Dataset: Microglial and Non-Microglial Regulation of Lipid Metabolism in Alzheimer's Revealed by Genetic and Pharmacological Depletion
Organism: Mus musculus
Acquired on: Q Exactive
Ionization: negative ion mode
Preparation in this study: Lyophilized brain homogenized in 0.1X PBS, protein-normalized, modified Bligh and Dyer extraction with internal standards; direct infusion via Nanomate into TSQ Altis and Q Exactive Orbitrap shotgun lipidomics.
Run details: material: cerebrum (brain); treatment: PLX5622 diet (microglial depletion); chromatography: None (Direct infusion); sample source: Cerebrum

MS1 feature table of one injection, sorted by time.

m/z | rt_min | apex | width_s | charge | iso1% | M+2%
587.318 | 3.11 | 2.9e4 | 14 | - | - | -
933.920 | 3.11 | 2.1e4 | 6 | - | - | -
711.436 | 3.11 | 2.0e4 | 6 | - | - | -
768.528 | 3.11 | 1.9e4 | 4 | - | - | -
888.848 | 3.11 | 1.8e4 | 4 | - | - | -
819.516 | 3.11 | 1.7e4 | 7 | - | - | -
822.526 | 3.11 | 1.6e4 | 4 | - | - | -
777.510 | 3.11 | 1.6e4 | 5 | - | - | -
664.426 | 3.11 | 1.4e4 | 4 | - | - | -
943.425 | 3.11 | 1.3e4 | 4 | - | - | -
786.391 | 3.15 | 3.8e4 | 14 | - | - | -
784.512 | 3.15 | 1.5e4 | 6 | - | - | -
757.383 | 3.17 | 5.8e4 | 14 | - | - | -
643.445 | 3.17 | 5.2e4 | 12 | - | - | -
793.435 | 3.17 | 4.4e4 | 10 | - | - | -
782.495 | 3.17 | 3.7e4 | 11 | - | - | -
728.009 | 3.17 | 3.7e4 | 7 | - | - | -
676.441 | 3.17 | 3.0e4 | 13 | - | - | -
742.537 | 3.17 | 2.4e4 | 12 | - | - | -
739.380 | 3.17 | 2.0e4 | 12 | - | - | -
609.451 | 3.17 | 1.8e4 | 6 | - | - | -
643.382 | 3.18 | 6.4e4 | 9 | - | - | -
758.931 | 3.18 | 6.1e4 | 4 | - | - | -
772.484 | 3.18 | 6.0e4 | 4 | - | - | -
808.547 | 3.18 | 5.9e4 | 13 | 1 | 56 | -
713.492 | 3.18 | 5.9e4 | 3 | - | - | -
617.945 | 3.18 | 5.8e4 | 6 | - | - | -
833.551 | 3.18 | 5.7e4 | 4 | - | - | -
809.935 | 3.18 | 5.5e4 | 5 | - | - | -
723.494 | 3.18 | 5.4e4 | 9 | - | - | -
814.559 | 3.18 | 5.3e4 | 5 | - | - | -
862.604 | 3.18 | 5.2e4 | 12 | 1 | 72 | -
663.422 | 3.18 | 4.9e4 | 13 | - | - | -
684.539 | 3.18 | 4.7e4 | 5 | - | - | -
919.835 | 3.18 | 4.6e4 | 4 | - | - | -
641.946 | 3.18 | 4.6e4 | 6 | - | - | -
699.494 | 3.18 | 4.4e4 | 4 | 1 | 58 | -
794.545 | 3.18 | 4.3e4 | 5 | - | - | -
790.937 | 3.18 | 4.3e4 | 9 | - | - | -
791.935 | 3.18 | 4.2e4 | 4 | - | - | -
860.589 | 3.18 | 4.0e4 | 17 | - | - | -
926.424 | 3.18 | 4.0e4 | 6 | - | - | -
870.944 | 3.18 | 3.9e4 | 7 | - | - | -
710.970 | 3.18 | 3.8e4 | 7 | 2 | 66 | -
864.566 | 3.18 | 3.7e4 | 9 | - | - | -
861.547 | 3.18 | 3.6e4 | 5 | 1 | 50 | -
716.521 | 3.18 | 3.3e4 | 4 | - | - | -
774.527 | 3.18 | 3.3e4 | 8 | - | - | -
553.278 | 3.18 | 3.3e4 | 7 | - | - | -
821.543 | 3.18 | 3.2e4 | 10 | - | - | -
626.444 | 3.18 | 3.2e4 | 10 | 1 | 55 | -
614.462 | 3.18 | 3.1e4 | 4 | - | - | -
890.930 | 3.18 | 3.0e4 | 5 | - | - | -
807.549 | 3.18 | 2.9e4 | 7 | - | - | -
917.486 | 3.18 | 2.8e4 | 12 | 1 | 77 | -
812.443 | 3.18 | 2.7e4 | 8 | - | - | -
846.525 | 3.18 | 2.7e4 | 16 | - | - | -
785.551 | 3.18 | 2.6e4 | 9 | - | - | -
589.460 | 3.18 | 2.5e4 | 8 | - | - | -
976.421 | 3.18 | 2.5e4 | 8 | - | - | -
856.568 | 3.18 | 2.3e4 | 7 | - | - | -
600.944 | 3.18 | 2.3e4 | 7 | - | - | -
564.278 | 3.18 | 2.2e4 | 9 | - | - | -
818.839 | 3.18 | 2.2e4 | 7 | - | - | -
668.961 | 3.18 | 2.2e4 | 19 | - | - | -
929.133 | 3.18 | 2.0e4 | 8 | - | - | -
759.433 | 3.18 | 1.9e4 | 14 | - | - | -
893.619 | 3.18 | 1.9e4 | 9 | - | - | -
907.531 | 3.18 | 1.9e4 | 18 | - | - | -
785.700 | 3.18 | 1.9e4 | 7 | - | - | -
871.531 | 3.18 | 1.9e4 | 8 | - | - | -
740.940 | 3.18 | 1.8e4 | 18 | - | - | -
872.634 | 3.18 | 1.5e4 | 4 | - | - | -
721.335 | 3.18 | 5.2e4 | 8 | 1 | 43 | -
769.500 | 3.18 | 4.5e4 | 12 | - | - | -
718.464 | 3.18 | 4.1e4 | 14 | 1 | 72 | -
598.359 | 3.18 | 4.0e4 | 4 | - | - | -
759.464 | 3.18 | 3.9e4 | 9 | - | - | -
891.922 | 3.18 | 3.7e4 | 6 | - | - | -
842.588 | 3.18 | 3.6e4 | 14 | - | - | -
973.548 | 3.18 | 3.6e4 | 4 | - | - | -
607.471 | 3.18 | 3.5e4 | 3 | - | - | -
789.476 | 3.18 | 2.9e4 | 5 | - | - | -
956.921 | 3.18 | 2.6e4 | 8 | - | - | -
567.272 | 3.18 | 2.5e4 | 4 | - | - | -
850.928 | 3.18 | 2.3e4 | 12 | - | - | -
754.573 | 3.18 | 1.9e4 | 3 | - | - | -
704.302 | 3.18 | 1.9e4 | 18 | - | - | -
685.515 | 3.18 | 1.8e4 | 13 | - | - | -
759.535 | 3.18 | 1.6e4 | 9 | - | - | -
983.810 | 3.18 | 1.6e4 | 10 | - | - | -
613.539 | 3.18 | 1.3e4 | 4 | - | - | -
763.508 | 3.19 | 6.2e4 | 4 | - | - | -
720.857 | 3.19 | 6.1e4 | 9 | - | - | -
732.479 | 3.19 | 6.0e4 | 4 | - | - | -
975.919 | 3.19 | 5.8e4 | 13 | - | - | -
979.130 | 3.19 | 5.6e4 | 4 | - | - | -
650.401 | 3.19 | 5.6e4 | 6 | - | - | -
591.476 | 3.19 | 5.3e4 | 4 | - | - | -
797.531 | 3.19 | 5.1e4 | 17 | 1 | 53 | -
608.951 | 3.19 | 4.9e4 | 9 | - | - | -
743.439 | 3.19 | 4.8e4 | 9 | - | - | -
581.513 | 3.19 | 4.1e4 | 4 | - | - | -
667.942 | 3.19 | 4.1e4 | 4 | - | - | -
703.403 | 3.19 | 4.0e4 | 18 | - | - | -
909.927 | 3.19 | 3.9e4 | 5 | - | - | -
801.403 | 3.19 | 3.9e4 | 4 | - | - | -
734.470 | 3.19 | 3.6e4 | 4 | - | - | -
960.933 | 3.19 | 3.5e4 | 14 | - | - | -
841.928 | 3.19 | 3.4e4 | 7 | - | - | -
686.855 | 3.19 | 3.3e4 | 12 | - | - | -
844.605 | 3.19 | 3.3e4 | 12 | - | - | -
924.923 | 3.19 | 3.2e4 | 4 | - | - | -
580.962 | 3.19 | 3.2e4 | 11 | - | - | -
970.936 | 3.19 | 3.1e4 | 7 | - | - | -
700.525 | 3.19 | 2.9e4 | 9 | - | - | -
567.534 | 3.19 | 2.8e4 | 10 | - | - | -
700.937 | 3.19 | 2.8e4 | 14 | - | - | -
750.934 | 3.19 | 2.8e4 | 13 | - | - | -
900.923 | 3.19 | 2.7e4 | 8 | - | - | -
817.932 | 3.19 | 2.6e4 | 4 | - | - | -
759.477 | 3.19 | 2.6e4 | 3 | - | - | -
593.492 | 3.19 | 2.5e4 | 7 | - | - | -
655.419 | 3.19 | 2.3e4 | 6 | - | - | -
880.508 | 3.19 | 2.2e4 | 18 | - | - | -
587.550 | 3.19 | 2.1e4 | 4 | - | - | -
796.985 | 3.19 | 2.1e4 | 8 | - | - | -
655.549 | 3.19 | 2.0e4 | 12 | - | - | -
907.925 | 3.19 | 2.0e4 | 7 | - | - | -
746.970 | 3.19 | 2.0e4 | 8 | - | - | -
559.471 | 3.19 | 2.0e4 | 7 | - | - | -
812.578 | 3.19 | 1.9e4 | 6 | - | - | -
787.394 | 3.19 | 1.8e4 | 17 | - | - | -
551.954 | 3.19 | 1.8e4 | 4 | - | - | -
640.946 | 3.19 | 1.8e4 | 14 | - | - | -
842.503 | 3.19 | 1.7e4 | 4 | - | - | -
587.502 | 3.19 | 1.6e4 | 23 | - | - | -
656.941 | 3.19 | 1.5e4 | 3 | - | - | -
908.845 | 3.19 | 1.4e4 | 5 | - | - | -
699.587 | 3.19 | 1.4e4 | 3 | - | - | -
860.939 | 3.20 | 6.4e4 | 7 | - | - | -
752.847 | 3.20 | 5.5e4 | 7 | - | - | -
723.476 | 3.20 | 5.2e4 | 5 | 2 | 105 | -
560.453 | 3.20 | 5.0e4 | 6 | - | - | -
658.948 | 3.20 | 4.4e4 | 4 | - | - | -
772.986 | 3.20 | 4.4e4 | 9 | - | - | -
882.847 | 3.20 | 4.4e4 | 5 | - | - | -
727.001 | 3.20 | 4.0e4 | 8 | - | - | -
620.919 | 3.20 | 3.8e4 | 6 | - | - | -
749.531 | 3.20 | 3.7e4 | 5 | - | - | -
995.124 | 3.20 | 3.6e4 | 5 | - | - | -
782.432 | 3.20 | 3.2e4 | 8 | - | - | -
959.923 | 3.20 | 3.1e4 | 5 | - | - | -
944.541 | 3.20 | 3.0e4 | 5 | - | - | -
800.931 | 3.20 | 2.7e4 | 20 | - | - | -
647.463 | 3.20 | 2.5e4 | 7 | - | - | -
968.845 | 3.20 | 2.3e4 | 6 | - | - | -
584.416 | 3.20 | 2.3e4 | 7 | - | - | -
563.302 | 3.20 | 2.1e4 | 7 | - | - | -
660.952 | 3.20 | 2.1e4 | 11 | - | - | -
761.898 | 3.20 | 1.9e4 | 8 | - | - | -
876.585 | 3.20 | 1.6e4 | 12 | - | - | -
784.484 | 3.21 | 3.1e4 | 11 | 2 | 101 | -
760.440 | 3.23 | 1.6e4 | 9 | - | - | -
914.530 | 3.24 | 1.3e4 | 4 | - | - | -
585.508 | 3.24 | 1.1e4 | 3 | - | - | -
783.498 | 3.24 | 1.0e4 | 2 | - | - | -
812.540 | 3.25 | 5.1e4 | 3 | - | - | -
776.506 | 3.25 | 3.2e4 | 4 | - | - | -
605.455 | 3.25 | 2.2e4 | 18 | - | - | -
658.938 | 3.25 | 1.9e4 | 7 | - | - | -
674.942 | 3.25 | 1.7e4 | 4 | - | - | -
585.487 | 3.25 | 1.7e4 | 12 | - | - | -
850.521 | 3.25 | 1.5e4 | 10 | - | - | -
586.349 | 3.25 | 1.5e4 | 4 | - | - | -
566.952 | 3.25 | 1.5e4 | 4 | - | - | -
575.316 | 3.25 | 1.1e4 | 5 | - | - | -
664.426 | 3.26 | 1.6e4 | 12 | - | - | -
872.636 | 3.27 | 1.5e4 | 4 | - | - | -
576.469 | 3.28 | 1.1e4 | 3 | - | - | -
722.468 | 3.32 | 2.6e4 | 8 | - | - | -
711.978 | 3.32 | 1.7e4 | 8 | - | - | -
812.540 | 3.32 | 4.9e4 | 5 | - | - | -
974.785 | 3.32 | 4.8e4 | 5 | - | - | -
758.931 | 3.32 | 4.6e4 | 8 | - | - | -
578.273 | 3.32 | 4.3e4 | 8 | - | - | -
718.464 | 3.32 | 4.2e4 | 3 | - | - | -
781.531 | 3.32 | 2.5e4 | 7 | - | - | -
818.532 | 3.32 | 2.1e4 | 8 | - | - | -
967.085 | 3.32 | 2.0e4 | 5 | - | - | -
577.453 | 3.32 | 1.9e4 | 3 | - | - | -
711.436 | 3.32 | 1.9e4 | 4 | - | - | -
577.261 | 3.32 | 1.9e4 | 4 | - | - | -
627.450 | 3.32 | 1.6e4 | 7 | - | - | -
819.516 | 3.32 | 1.6e4 | 21 | - | - | -
570.339 | 3.32 | 1.5e4 | 5 | - | - | -
584.354 | 3.32 | 1.4e4 | 5 | - | - | -
768.528 | 3.32 | 1.4e4 | 5 | - | - | -
883.925 | 3.32 | 1.4e4 | 7 | - | - | -
874.605 | 3.32 | 1.4e4 | 10 | - | - | -
